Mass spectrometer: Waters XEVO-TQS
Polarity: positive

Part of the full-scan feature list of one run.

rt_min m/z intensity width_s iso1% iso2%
0.79 549.775 1.3e8 22 - -
0.79 549.839 1.3e8 22 - -
0.79 549.903 1.3e8 22 - -
0.79 549.968 1.3e8 22 - -
0.79 550.031 1.3e8 22 - -
0.79 550.095 1.3e8 22 - -
0.79 550.160 1.3e8 22 - -
0.79 550.224 1.3e8 22 - -
0.79 550.287 1.3e8 22 - -
0.79 550.352 1.3e8 22 - -
0.79 550.480 1.3e8 22 - -
0.79 550.544 1.3e8 22 - -
0.79 550.608 1.3e8 13 - -
0.79 550.672 1.3e8 13 - -
0.79 550.416 1.3e8 22 - -
0.79 548.687 1.3e8 13 - -
0.79 472.514 9.3e7 13 - -
0.95 609.945 1.3e8 22 - -
0.95 610.009 1.3e8 22 - -
0.95 610.073 1.3e8 22 - -
0.95 610.137 1.3e8 22 - -
0.95 610.201 1.3e8 22 - -
0.95 610.265 1.3e8 22 - -
0.95 610.393 1.3e8 16 - -
0.95 609.881 1.3e8 22 - -
0.95 609.625 1.3e8 22 - -
0.95 609.689 1.3e8 22 - -
0.95 609.753 1.3e8 22 - -
0.95 609.817 1.3e8 22 - -
0.95 609.561 1.3e8 13 - -
0.95 610.329 1.3e8 13 - -
0.95 684.066 1.3e8 16 - -
0.95 610.457 1.3e8 13 - -
0.95 684.002 1.3e8 16 - -
0.95 683.874 1.3e8 16 - -
0.95 683.810 1.3e8 16 - -
0.95 609.497 1.3e8 16 - -
0.95 684.130 1.3e8 16 - -
0.95 610.713 1.2e8 16 - -
0.95 683.746 1.2e8 19 - -
0.95 610.521 1.2e8 16 - -
0.95 683.682 1.2e8 19 - -
0.95 610.777 1.2e8 13 - -
0.95 684.195 1.2e8 16 - -
0.95 610.905 1.2e8 16 - -
0.95 611.033 1.2e8 16 - -
0.95 611.097 1.2e8 16 - -
0.95 610.841 1.2e8 16 - -
0.95 610.649 1.2e8 16 - -
0.95 684.322 1.2e8 19 - -
0.95 610.969 1.2e8 16 - -
0.95 684.258 1.1e8 19 - -
0.95 610.585 1.1e8 16 - -
0.95 611.161 1.1e8 25 - -
0.95 684.387 1.1e8 19 - -
0.95 684.514 9.7e7 16 - -
0.95 684.450 9.7e7 16 - -
0.95 683.490 9.6e7 16 - -
0.95 612.057 9.5e7 22 - -
0.95 685.091 9.3e7 35 - -
0.95 685.155 9.3e7 35 - -
0.95 685.219 8.1e7 38 - -
0.95 685.347 8.0e7 35 - -
0.95 685.411 7.7e7 35 - -
0.95 758.827 7.6e7 19 - -
0.95 683.426 7.4e7 16 - -
0.95 685.667 7.3e7 35 - -
0.95 759.083 7.2e7 19 - -
0.95 758.955 7.0e7 19 - -
0.95 759.147 7.0e7 19 - -
0.95 758.891 6.9e7 19 - -
0.95 759.211 6.9e7 19 - -
0.95 759.275 6.7e7 22 - -
0.95 759.019 6.7e7 19 - -
0.95 758.635 6.4e7 16 - -
0.95 759.979 6.4e7 16 - -
0.95 686.243 6.4e7 38 - -
0.95 759.339 6.4e7 25 - -
0.95 758.763 6.3e7 19 - -
0.95 759.723 6.3e7 16 - -
0.95 759.595 6.3e7 16 - -
0.95 759.531 6.3e7 22 - -
0.95 758.699 6.2e7 19 - -
0.95 759.403 6.2e7 22 - -
0.95 759.467 6.1e7 22 - -
0.95 759.915 6.0e7 16 - -
0.95 759.787 6.0e7 16 - -
0.95 759.851 5.8e7 16 - -
0.95 760.043 5.7e7 16 - -
0.95 832.114 5.7e7 19 - -
0.95 759.659 5.6e7 22 - -
0.95 760.107 5.6e7 16 - -
0.95 832.306 5.4e7 19 - -
0.95 832.690 5.2e7 19 - -
0.95 832.626 5.2e7 25 - -
0.95 686.371 5.1e7 41 - -
0.95 760.171 5.1e7 22 - -
0.95 760.235 5.0e7 16 - -
0.95 760.299 4.7e7 22 - -
1.00 691.555 1.3e8 13 - -
1.00 689.635 1.3e8 13 - -
1.00 688.547 1.3e8 9 - -
1.00 688.483 1.3e8 9 - -
1.00 716.134 1.3e8 19 - -
1.00 687.779 1.3e8 9 - -
1.00 712.294 1.3e8 9 - -
1.00 688.675 1.3e8 9 - -
1.00 712.166 1.3e8 13 - -
1.00 712.358 1.3e8 13 - -
1.00 712.230 1.3e8 9 - -
1.00 712.102 1.3e8 9 - -
1.00 712.422 1.3e8 9 - -
1.00 712.038 1.3e8 9 - -
1.00 711.910 1.2e8 9 - -
1.00 711.974 1.2e8 9 - -
1.00 712.486 1.2e8 9 - -
1.00 711.846 1.1e8 9 - -
1.00 712.550 1.1e8 13 - -
1.00 711.782 9.7e7 9 - -
1.00 711.718 8.7e7 9 - -
1.05 457.855 1.3e8 76 - -
1.05 458.751 1.3e8 73 - -
1.05 459.327 1.1e8 73 - -
1.05 458.815 1.1e8 73 - -
1.05 459.263 1.1e8 73 - -
1.05 459.135 1.1e8 73 - -
1.05 459.391 1.1e8 73 - -
1.05 459.455 1.0e8 73 - -
1.05 459.199 1.0e8 73 - -
1.05 459.007 1.0e8 73 - -
1.05 458.943 1.0e8 73 - -
1.05 459.519 9.2e7 73 - -
1.05 513.801 8.6e7 73 - -
1.05 486.789 7.5e7 73 - -
1.05 487.301 6.0e7 76 - -
1.05 457.727 5.2e7 73 - -
1.11 514.442 1.3e8 370 - -
1.11 514.506 1.3e8 358 - -
1.11 514.377 1.3e8 380 - -
1.11 514.057 1.3e8 212 - -
1.11 514.121 1.3e8 212 - -
1.11 457.983 1.3e8 212 - -
1.11 458.559 1.3e8 212 - -
1.11 486.212 1.3e8 76 - -
1.11 486.404 1.3e8 76 - -
1.11 486.340 1.3e8 76 - -
1.11 486.276 1.3e8 76 - -
1.11 486.148 1.3e8 76 - -
1.11 486.084 1.3e8 76 - -
1.11 486.468 1.3e8 76 - -
1.11 486.020 1.3e8 76 - -
1.11 486.596 1.2e8 76 - -
1.11 485.956 1.1e8 73 - -
1.11 486.661 1.1e8 76 - -
1.11 485.892 1.0e8 76 - -
1.11 486.724 8.9e7 76 - -
1.11 362.282 7.4e7 177 - -
1.11 485.828 7.4e7 76 - -
1.11 362.090 7.2e7 174 - -
1.11 362.026 7.1e7 165 - -
1.11 459.647 6.8e7 73 - -
1.11 487.237 6.0e7 73 - -
1.11 486.853 5.9e7 76 - -
1.11 487.429 5.7e7 76 - -
1.11 486.917 5.5e7 73 - -
1.11 459.711 5.4e7 73 - -
1.11 486.981 5.4e7 76 - -
1.11 487.045 5.1e7 76 - -
1.11 487.557 4.9e7 76 - -
1.11 459.775 3.7e7 76 - -
1.11 362.666 3.5e7 177 - -
1.11 240.010 3.0e7 155 - -
1.16 303.964 1.3e8 209 - -
1.16 303.900 1.3e8 209 - -
1.16 333.731 1.3e8 206 - -
1.16 333.795 1.2e8 174 - -
1.16 334.243 1.1e8 174 - -
1.16 334.307 1.1e8 177 - -
1.16 333.859 1.0e8 174 - -
1.16 334.371 1.0e8 187 - -
1.16 334.179 9.9e7 174 - -
1.16 334.115 9.9e7 177 - -
1.16 334.435 9.9e7 171 - -
1.16 334.051 9.6e7 174 - -
1.16 333.923 9.3e7 180 - -
1.16 333.987 8.8e7 206 - -
1.16 303.708 8.6e7 155 - -
1.16 334.499 8.6e7 202 - -
1.16 305.244 7.2e7 177 - -
1.16 334.564 7.0e7 193 - -
1.16 305.116 7.0e7 177 - -
1.16 305.052 7.0e7 177 - -
1.16 305.372 6.3e7 177 - -
1.16 304.732 5.7e7 177 - -
1.16 304.796 5.7e7 177 - -
1.16 305.436 5.7e7 174 - -
1.16 304.860 5.6e7 177 - -
1.16 304.924 5.5e7 177 - -
1.16 334.628 5.4e7 196 - -
1.16 334.692 4.3e7 218 - -
